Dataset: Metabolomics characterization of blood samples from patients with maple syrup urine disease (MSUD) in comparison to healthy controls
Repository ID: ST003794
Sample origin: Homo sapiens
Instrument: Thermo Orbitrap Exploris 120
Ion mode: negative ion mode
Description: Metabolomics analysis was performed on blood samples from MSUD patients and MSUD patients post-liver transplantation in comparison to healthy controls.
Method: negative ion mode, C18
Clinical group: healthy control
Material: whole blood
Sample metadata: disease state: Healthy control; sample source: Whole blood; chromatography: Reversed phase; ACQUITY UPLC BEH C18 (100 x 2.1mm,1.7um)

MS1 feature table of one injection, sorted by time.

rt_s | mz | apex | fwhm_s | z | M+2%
182 | 312.1721 | 5.3e5 | 12 | - | -
182 | 340.2033 | 2.9e5 | 11 | - | -
182 | 98.9392 | 2.6e5 | 13 | - | -
182 | 128.9497 | 2.0e5 | 11 | - | -
182 | 862.5812 | 1.8e5 | 7 | - | -
182 | 135.8948 | 1.1e5 | 5 | - | -
182 | 425.3638 | 1.0e5 | 5 | - | -
182 | 822.6140 | 9.1e4 | 10 | - | -
182 | 312.8230 | 7.0e4 | 21 | - | -
182 | 196.0252 | 5.2e4 | 4 | - | -
182 | 326.1878 | 4.7e5 | 13 | - | -
182 | 503.3548 | 3.7e5 | 4 | 1 | -
182 | 818.5545 | 1.8e5 | 5 | - | -
182 | 298.1565 | 1.7e5 | 11 | - | -
182 | 555.4631 | 1.5e5 | 10 | 1 | -
182 | 489.3392 | 1.4e5 | 3 | 1 | -
182 | 313.1647 | 1.3e5 | 13 | - | -
182 | 327.1803 | 1.2e5 | 9 | - | -
182 | 502.3589 | 9.0e4 | 5 | - | -
182 | 543.2593 | 5.4e4 | 3 | - | -
182 | 752.5502 | 5.5e5 | 12 | 1 | -
182 | 757.5220 | 2.2e5 | 8 | - | -
182 | 506.3289 | 2.1e5 | 3 | 1 | -
182 | 83.3943 | 2.1e5 | 11 | - | -
182 | 856.5712 | 1.8e5 | 11 | 1 | -
182 | 801.5484 | 1.5e5 | 14 | - | -
182 | 499.2525 | 1.5e5 | 3 | 1 | -
182 | 858.5870 | 1.2e5 | 8 | 1 | -
182 | 550.3362 | 1.2e5 | 4 | - | -
182 | 578.4874 | 1.1e5 | 7 | - | -
182 | 417.2108 | 9.8e4 | 5 | - | -
182 | 734.5943 | 9.1e4 | 10 | - | -
182 | 854.5552 | 8.7e4 | 3 | - | -
182 | 83.5058 | 8.4e4 | 12 | - | -
182 | 640.4794 | 6.6e4 | 6 | - | -
182 | 531.4421 | 6.3e4 | 12 | - | -
182 | 115.0401 | 5.7e4 | 7 | - | -
182 | 299.1491 | 5.3e4 | 5 | - | -
182 | 850.6332 | 5.1e4 | 4 | - | -
183 | 397.3324 | 1.4e5 | 5 | - | -
183 | 863.5846 | 1.0e5 | 7 | - | -
183 | 132.9426 | 1.2e5 | 10 | - | -
183 | 848.5087 | 7.4e4 | 4 | - | -
183 | 618.4589 | 7.4e4 | 6 | - | -
183 | 459.3481 | 7.0e4 | 6 | - | -
183 | 156.9447 | 6.2e4 | 9 | - | -
183 | 147.9465 | 5.7e4 | 7 | - | -
183 | 327.1910 | 5.2e4 | 3 | - | -
183 | 790.5608 | 6.5e5 | 8 | 1 | -
183 | 101.9338 | 6.0e5 | 7 | - | -
183 | 756.5191 | 5.4e5 | 8 | - | -
183 | 265.1480 | 1.6e5 | 9 | - | -
183 | 277.1808 | 8.1e4 | 8 | - | -
183 | 707.5946 | 5.9e4 | 9 | - | -
183 | 806.5339 | 5.2e4 | 4 | - | -
184 | 869.6753 | 5.4e5 | 21 | - | -
184 | 780.5187 | 4.3e5 | 15 | 1 | -
184 | 477.3587 | 2.5e5 | 11 | 1 | -
184 | 730.5035 | 5.3e5 | 6 | 1 | -
184 | 758.4978 | 1.1e5 | 8 | - | -
184 | 901.5445 | 6.2e4 | 4 | - | -
184 | 683.5103 | 7.6e4 | 9 | - | -
184 | 860.5658 | 7.6e4 | 8 | - | -
184 | 415.3219 | 6.2e4 | 5 | - | -
185 | 90.7312 | 4.6e5 | 2 | - | -
185 | 870.5504 | 2.2e5 | 11 | - | -
185 | 764.5443 | 1.4e5 | 5 | 1 | -
185 | 855.6589 | 1.3e5 | 16 | - | -
185 | 768.5188 | 9.4e4 | 14 | - | -
185 | 142.9752 | 8.5e4 | 12 | - | -
185 | 299.2593 | 5.6e4 | 5 | - | -
185 | 774.5275 | 4.8e5 | 9 | - | -
185 | 870.6786 | 3.2e5 | 21 | - | -
185 | 752.4875 | 2.3e5 | 4 | - | -
185 | 133.9917 | 1.9e5 | 19 | - | -
185 | 778.5035 | 1.4e5 | 11 | - | -
185 | 875.5850 | 1.4e5 | 8 | - | -
185 | 536.3574 | 1.1e5 | 9 | - | -
185 | 759.5008 | 8.0e4 | 7 | - | -
185 | 283.2544 | 7.8e4 | 5 | - | -
185 | 933.7250 | 1.1e5 | 7 | - | -
185 | 293.1396 | 5.0e4 | 22 | - | -
186 | 156.9909 | 4.3e5 | 44 | - | -
186 | 820.6415 | 2.3e5 | 42 | - | -
186 | 753.4910 | 8.2e4 | 5 | - | -
186 | 88.7259 | 5.5e4 | 9 | - | -
186 | 90.8427 | 4.5e5 | 2 | - | -
186 | 773.5154 | 7.3e4 | 8 | - | -
186 | 112.9993 | 6.0e4 | 12 | - | -
186 | 205.0868 | 5.0e4 | 3 | - | -
186 | 824.5447 | 7.2e5 | 8 | 1 | -
186 | 826.5236 | 6.7e5 | 5 | 1 | 13
186 | 337.3114 | 3.5e5 | 4 | 1 | -
186 | 93.0206 | 3.0e5 | 137 | - | -
186 | 901.6650 | 1.8e5 | 6 | - | -
186 | 489.3755 | 1.8e5 | 13 | - | -
186 | 779.5065 | 7.5e4 | 9 | - | -
186 | 663.5206 | 6.6e4 | 7 | - | -
186 | 699.5205 | 6.3e4 | 11 | - | -
186 | 463.3282 | 5.9e5 | 68 | 1 | -
186 | 157.0870 | 7.1e4 | 37 | - | -
186 | 873.7040 | 5.7e4 | 3 | - | -
187 | 802.5226 | 1.9e5 | 5 | 1 | -
187 | 850.5974 | 1.6e5 | 9 | - | -
187 | 677.5364 | 3.4e5 | 10 | - | -
187 | 816.5258 | 1.7e5 | 2 | - | -
187 | 363.3269 | 1.4e5 | 6 | - | -
187 | 863.5560 | 1.1e5 | 5 | - | -
187 | 293.1756 | 1.1e5 | 42 | - | -
187 | 577.4146 | 8.5e4 | 16 | - | -
187 | 68.0016 | 7.8e4 | 28 | - | -
187 | 824.5082 | 4.8e5 | 5 | 1 | -
187 | 850.6337 | 6.8e4 | 13 | - | -
188 | 902.6681 | 1.1e5 | 7 | - | -
188 | 619.4616 | 1.0e5 | 29 | - | -
188 | 888.5064 | 8.6e4 | 9 | 1 | -
188 | 163.0374 | 5.3e4 | 8 | - | -
188 | 795.5351 | 5.3e4 | 8 | - | -
188 | 160.9114 | 5.1e4 | 3 | - | -
188 | 789.6129 | 3.7e5 | 15 | - | -
188 | 775.5302 | 2.1e5 | 10 | - | -
188 | 768.5548 | 1.9e5 | 11 | - | -
188 | 806.5341 | 1.3e5 | 11 | - | -
188 | 892.6808 | 1.2e5 | 28 | - | -
188 | 689.4764 | 1.1e5 | 5 | 1 | -
188 | 852.5392 | 9.8e4 | 9 | 1 | -
188 | 89.2854 | 9.3e4 | 9 | - | -
188 | 488.3795 | 8.0e4 | 3 | - | -
188 | 490.3791 | 7.1e4 | 8 | - | -
188 | 579.4999 | 5.3e4 | 5 | - | -
188 | 861.5496 | 6.2e5 | 8 | 1 | -
188 | 755.5063 | 3.6e5 | 11 | - | -
188 | 874.5813 | 2.4e5 | 8 | - | -
188 | 678.5395 | 1.5e5 | 6 | - | -
188 | 90.9541 | 1.4e5 | 7 | - | -
188 | 112.0153 | 1.1e5 | 32 | - | -
188 | 793.5349 | 8.9e4 | 10 | - | -
188 | 204.1459 | 8.9e4 | 8 | - | -
188 | 204.3967 | 5.1e4 | 6 | - | -
188 | 800.5094 | 1.4e5 | 10 | - | -
188 | 830.4983 | 9.2e4 | 3 | 1 | -
188 | 844.5695 | 5.5e4 | 11 | - | -
189 | 90.8427 | 7.0e5 | 7 | - | -
189 | 899.5828 | 2.5e5 | 10 | - | -
189 | 461.3638 | 2.3e5 | 6 | 1 | -
189 | 772.5105 | 1.8e5 | 7 | - | -
189 | 777.5915 | 1.3e5 | 28 | - | -
189 | 493.3361 | 1.0e5 | 5 | - | -
189 | 743.5065 | 8.3e4 | 9 | - | -
189 | 89.1739 | 2.2e5 | 8 | - | -
189 | 792.5311 | 1.8e5 | 9 | - | -
189 | 651.5209 | 1.6e5 | 12 | - | -
189 | 562.3880 | 1.1e5 | 4 | - | -
189 | 769.5585 | 1.0e5 | 13 | - | -
189 | 623.5733 | 8.5e4 | 14 | - | -
189 | 807.5373 | 6.9e4 | 6 | - | -
189 | 902.6121 | 5.7e4 | 4 | - | -
189 | 728.5601 | 5.5e4 | 3 | - | -
189 | 313.3023 | 5.5e4 | 4 | - | -
189 | 831.5588 | 3.4e5 | 6 | - | -
189 | 688.4923 | 2.2e5 | 8 | 1 | -
189 | 560.4768 | 1.1e5 | 5 | - | -
189 | 914.5525 | 9.6e4 | 11 | 1 | -
189 | 481.4263 | 7.5e4 | 6 | - | -
189 | 255.2419 | 5.3e4 | 4 | - | -
189 | 771.5370 | 5.2e4 | 2 | - | -
189 | 787.4958 | 5.2e4 | 5 | - | -
189 | 884.5637 | 1.9e5 | 12 | - | -
189 | 790.6156 | 1.7e5 | 16 | - | -
189 | 799.5595 | 5.6e4 | 6 | - | -
190 | 559.4735 | 1.9e5 | 22 | - | -
190 | 851.6002 | 1.1e5 | 8 | - | -
190 | 830.5554 | 6.9e5 | 6 | - | -
190 | 819.5506 | 5.6e5 | 12 | 1 | 18
190 | 898.5791 | 4.9e5 | 12 | - | -
190 | 185.1183 | 6.3e4 | 33 | - | -
190 | 844.6619 | 1.4e5 | 27 | - | -
190 | 801.5116 | 6.6e4 | 10 | - | -
191 | 824.5811 | 5.3e5 | 8 | 1 | -
191 | 780.5919 | 1.5e5 | 14 | - | -
191 | 785.5537 | 5.9e4 | 4 | - | -
191 | 899.6490 | 8.6e4 | 5 | 1 | -
191 | 855.6314 | 8.4e4 | 9 | - | -
191 | 856.6627 | 7.4e4 | 19 | 1 | -
191 | 196.0251 | 5.9e4 | 27 | - | -
191 | 116.9345 | 5.8e4 | 12 | - | -
191 | 726.5078 | 5.5e4 | 8 | - | -
191 | 85.0295 | 7.5e4 | 36 | - | -
191 | 351.3269 | 6.6e4 | 9 | - | -
191 | 255.2242 | 7.7e4 | 29 | - | -
191 | 283.2541 | 6.2e4 | 7 | - | -
191 | 236.9771 | 5.2e4 | 18 | - | -
192 | 728.4873 | 4.6e5 | 9 | - | -
192 | 82.2808 | 2.3e5 | 8 | - | -
192 | 303.2330 | 7.5e4 | 16 | - | -
192 | 737.4955 | 5.7e4 | 4 | - | -
192 | 283.2561 | 5.5e4 | 2 | - | -
192 | 742.5029 | 2.0e5 | 8 | - | -
192 | 652.5240 | 7.4e4 | 12 | - | -
192 | 488.3795 | 5.7e4 | 4 | - | -
192 | 672.5574 | 1.1e5 | 7 | - | -
192 | 829.6440 | 6.0e4 | 14 | - | -
192 | 255.2260 | 5.8e4 | 2 | - | -
192 | 239.0597 | 2.2e5 | 6 | - | -
192 | 736.4924 | 1.3e5 | 4 | - | -
192 | 846.5859 | 6.7e4 | 4 | - | -
193 | 729.4906 | 1.9e5 | 9 | - | -
193 | 761.5169 | 1.8e5 | 8 | - | -
193 | 854.6280 | 1.5e5 | 10 | - | -
193 | 762.5064 | 9.3e4 | 5 | - | -
193 | 775.5965 | 8.8e4 | 16 | - | -
193 | 82.3923 | 8.6e4 | 8 | - | -
193 | 781.5944 | 8.3e4 | 13 | - | -
193 | 199.1704 | 5.4e4 | 35 | - | -
193 | 439.3794 | 1.5e5 | 4 | 1 | -
193 | 165.0408 | 8.8e4 | 12 | - | -
193 | 885.5678 | 6.6e4 | 6 | - | -
193 | 79.5017 | 6.4e4 | 8 | - | -
193 | 778.5958 | 5.5e4 | 2 | - | -
193 | 868.5346 | 5.4e4 | 3 | - | -
193 | 893.6810 | 6.3e4 | 11 | - | -
193 | 240.0593 | 5.1e4 | 3 | - | -
194 | 843.6593 | 2.2e5 | 28 | - | -
194 | 79.3902 | 1.9e5 | 8 | - | -
194 | 802.5972 | 1.8e5 | 11 | 1 | -
194 | 313.0786 | 1.2e5 | 5 | - | -
194 | 849.6311 | 9.1e4 | 25 | - | -
194 | 715.4932 | 7.7e4 | 4 | - | -
194 | 816.6157 | 7.2e4 | 2 | - | -
194 | 880.6067 | 5.1e4 | 4 | - | -
194 | 223.0283 | 1.4e5 | 6 | - | -
194 | 679.5525 | 1.1e5 | 11 | 1 | -
194 | 784.4768 | 8.7e4 | 5 | - | -
194 | 147.9465 | 6.2e4 | 12 | - | -
194 | 152.9864 | 6.0e4 | 2 | - | -
194 | 934.7279 | 9.1e4 | 12 | - | -
194 | 461.3338 | 6.1e4 | 18 | - | -
194 | 411.3480 | 5.7e4 | 14 | - | -
194 | 891.6788 | 1.8e5 | 33 | - | -
195 | 760.5130 | 4.3e5 | 9 | - | -
195 | 775.5486 | 3.8e5 | 11 | - | -
195 | 816.5505 | 1.5e5 | 2 | - | -
195 | 902.6122 | 5.9e4 | 6 | - | -
195 | 716.5197 | 3.7e5 | 6 | - | -
195 | 723.4974 | 3.4e5 | 7 | - | -
195 | 83.1703 | 3.2e5 | 3 | - | -
195 | 713.4763 | 8.2e4 | 9 | - | -
195 | 821.6419 | 8.8e4 | 22 | - | -
195 | 474.3626 | 7.0e4 | 5 | - | -
195 | 311.9815 | 6.1e4 | 19 | - | -
195 | 925.5976 | 8.2e4 | 9 | - | -
195 | 687.4608 | 7.5e4 | 13 | - | -
195 | 238.9688 | 6.7e4 | 2 | - | -
196 | 651.4479 | 5.1e4 | 3 | - | -
196 | 804.5169 | 1.2e5 | 10 | 1 | -
196 | 708.4822 | 9.8e4 | 5 | - | -
196 | 479.3744 | 8.9e4 | 5 | - | -
196 | 283.2563 | 6.1e4 | 4 | - | -
196 | 235.9794 | 5.8e4 | 19 | - | -
196 | 736.6101 | 5.0e5 | 7 | - | -
196 | 739.5846 | 2.0e5 | 7 | - | -
196 | 888.5690 | 1.6e5 | 6 | 1 | -
196 | 845.5667 | 1.5e5 | 8 | - | -
196 | 837.5479 | 6.6e5 | 8 | - | -
196 | 83.1703 | 3.8e5 | 2 | - | -
196 | 854.5915 | 3.4e5 | 10 | 1 | -
196 | 924.5947 | 1.1e5 | 12 | - | -
196 | 808.5120 | 9.1e4 | 9 | - | -
196 | 785.5089 | 8.1e4 | 2 | - | -
196 | 187.1340 | 6.4e4 | 24 | - | -
197 | 93.6219 | 1.9e5 | 9 | - | -
197 | 830.5326 | 1.4e5 | 7 | - | -
197 | 83.2818 | 1.4e5 | 9 | - | -
197 | 770.5343 | 1.0e5 | 9 | - | -
197 | 93.7334 | 8.9e4 | 9 | - | -
197 | 158.9391 | 6.7e5 | 5 | - | -
197 | 80.2796 | 3.3e5 | 8 | - | -
197 | 887.5652 | 2.7e5 | 8 | - | -
197 | 737.6133 | 2.5e5 | 7 | 1 | -
197 | 724.4999 | 1.3e5 | 7 | 1 | -
197 | 740.5872 | 9.8e4 | 5 | - | -
197 | 515.3896 | 5.9e4 | 5 | - | -
197 | 699.4783 | 5.3e4 | 14 | - | -
197 | 822.4379 | 5.2e4 | 4 | - | -
197 | 819.6386 | 3.4e5 | 45 | - | -
197 | 80.3911 | 1.2e5 | 8 | - | -
197 | 87.3926 | 1.0e5 | 7 | - | -
197 | 653.5360 | 7.0e4 | 9 | - | -
197 | 723.5972 | 6.5e4 | 8 | - | -
198 | 896.6380 | 5.9e4 | 8 | 1 | -
198 | 280.2364 | 5.6e4 | 24 | - | -
198 | 831.5348 | 5.6e4 | 9 | - | -
198 | 83.1703 | 3.2e5 | 5 | - | -
198 | 701.5126 | 1.8e5 | 12 | - | -
198 | 743.5332 | 7.9e4 | 3 | - | -
198 | 255.2414 | 5.8e4 | 3 | - | -
198 | 854.5558 | 9.4e4 | 10 | - | -
198 | 129.0557 | 5.2e4 | 9 | - | -
198 | 834.5871 | 5.3e5 | 6 | 1 | 14
198 | 758.5345 | 3.9e5 | 15 | - | -
198 | 894.6154 | 1.4e5 | 11 | - | -
198 | 846.5675 | 6.9e4 | 7 | - | -
198 | 211.1340 | 5.7e4 | 30 | - | -
199 | 773.5813 | 1.9e5 | 9 | 1 | -
199 | 158.9391 | 6.3e5 | 1 | - | -
199 | 817.6437 | 8.9e4 | 13 | - | -
199 | 879.5949 | 8.8e4 | 8 | - | -
199 | 788.6005 | 4.9e5 | 9 | - | -
199 | 84.6206 | 3.7e5 | 2 | - | -
199 | 820.5715 | 7.0e4 | 3 | - | -
199 | 833.6107 | 1.2e5 | 14 | - | -
199 | 702.5161 | 7.9e4 | 6 | - | -
199 | 683.1012 | 7.8e4 | 51 | - | -
199 | 893.6810 | 6.1e4 | 5 | - | -
200 | 759.5377 | 2.2e5 | 10 | - | -
200 | 794.5344 | 1.0e5 | 6 | 1 | -
200 | 808.5505 | 2.2e5 | 12 | 1 | -
200 | 507.3705 | 9.2e4 | 10 | - | -
200 | 832.5709 | 5.6e5 | 13 | - | -
200 | 521.3849 | 1.9e5 | 5 | 1 | -
200 | 462.3671 | 5.3e4 | 3 | - | -
201 | 160.0377 | 2.7e5 | 150 | - | -
201 | 832.6070 | 2.1e5 | 15 | - | -
201 | 818.5549 | 1.2e5 | 6 | - | -
201 | 734.5256 | 1.2e5 | 5 | - | -
201 | 173.1183 | 7.1e4 | 34 | - | -
201 | 796.5493 | 5.7e4 | 9 | - | -
201 | 766.5625 | 5.8e4 | 10 | - | -
201 | 116.9345 | 5.0e4 | 2 | - | -
201 | 833.5138 | 1.1e5 | 16 | - | -
201 | 717.5208 | 8.0e4 | 5 | - | -
201 | 168.0302 | 5.0e4 | 5 | - | -
201 | 756.5187 | 3.7e5 | 16 | - | -
201 | 833.5745 | 3.0e5 | 7 | - | -
201 | 84.7321 | 2.1e5 | 8 | - | -
201 | 734.5942 | 2.1e5 | 4 | 1 | -
201 | 878.5916 | 2.0e5 | 7 | - | -
201 | 687.5427 | 1.5e5 | 8 | 1 | -
201 | 720.5783 | 7.2e4 | 4 | - | -
201 | 255.2414 | 6.3e4 | 2 | - | -
201 | 143.0212 | 5.7e4 | 23 | - | -
202 | 84.6206 | 5.6e5 | 7 | - | -
202 | 731.5347 | 3.1e5 | 4 | 1 | -
202 | 395.3895 | 3.0e5 | 8 | 1 | -
202 | 705.5191 | 3.0e5 | 5 | 1 | -
202 | 737.5688 | 9.9e4 | 5 | 1 | -
202 | 83.0633 | 7.9e4 | 9 | - | -
202 | 299.2593 | 5.5e4 | 15 | - | -
202 | 277.1810 | 5.4e4 | 3 | - | -
202 | 185.0819 | 5.7e4 | 3 | - | -
202 | 407.3098 | 7.1e4 | 49 | - | -
202 | 764.5564 | 4.6e5 | 13 | 1 | -
202 | 727.5481 | 2.5e5 | 17 | - | -
202 | 749.5712 | 2.2e5 | 9 | - | -
202 | 691.5030 | 6.3e4 | 6 | - | -
203 | 838.5963 | 1.7e5 | 11 | 1 | -
203 | 754.5667 | 6.6e4 | 9 | - | -
203 | 878.6278 | 6.6e4 | 12 | - | -
203 | 884.6016 | 6.6e4 | 2 | - | -
203 | 283.2541 | 5.7e4 | 2 | - | -
203 | 701.5320 | 4.5e5 | 12 | - | -
203 | 757.5220 | 1.9e5 | 9 | - | -
203 | 873.7061 | 9.8e4 | 18 | - | -
203 | 577.4839 | 8.1e4 | 11 | - | -
204 | 127.0013 | 7.5e5 | 75 | - | -
204 | 752.5251 | 1.9e5 | 8 | 1 | -
204 | 762.5090 | 5.8e4 | 3 | - | -
204 | 857.6743 | 5.3e4 | 15 | - | -
204 | 855.5583 | 5.2e4 | 9 | - | -
204 | 703.6077 | 6.2e4 | 10 | - | -
204 | 752.5607 | 4.4e5 | 12 | - | -
204 | 794.5705 | 3.5e5 | 11 | 1 | -
204 | 810.5654 | 2.2e5 | 14 | - | -
204 | 259.9994 | 1.9e5 | 68 | - | -
204 | 846.5870 | 8.4e4 | 6 | - | -
204 | 712.5652 | 5.4e4 | 4 | - | -
205 | 156.9909 | 4.6e5 | 30 | - | -
205 | 860.6024 | 3.9e5 | 8 | 1 | 19
205 | 752.4884 | 1.2e5 | 4 | 1 | -
205 | 785.5530 | 7.3e4 | 14 | - | -
205 | 283.2742 | 5.9e4 | 3 | - | -
205 | 776.5611 | 3.5e5 | 11 | - | -
205 | 737.5366 | 1.3e5 | 10 | - | -
205 | 702.6044 | 1.2e5 | 11 | - | -
205 | 726.5090 | 1.1e5 | 4 | 1 | -
205 | 678.4953 | 6.0e4 | 12 | - | -
205 | 726.5447 | 5.5e5 | 18 | - | -
205 | 804.5391 | 2.3e5 | 6 | 1 | -
205 | 813.5835 | 1.1e5 | 9 | - | -
205 | 811.5689 | 1.1e5 | 13 | - | -
205 | 649.5049 | 6.6e4 | 10 | - | -
205 | 723.5975 | 6.0e4 | 5 | - | -
205 | 847.5898 | 5.9e4 | 4 | - | -
205 | 790.5392 | 4.3e5 | 8 | 1 | -
205 | 675.5204 | 2.2e5 | 10 | 1 | -
205 | 815.5539 | 9.7e4 | 9 | - | -
206 | 676.5885 | 9.2e4 | 9 | - | -
206 | 802.5245 | 2.8e5 | 10 | 1 | -
206 | 128.0353 | 1.6e5 | 57 | - | -
206 | 607.4218 | 1.5e5 | 6 | 1 | -
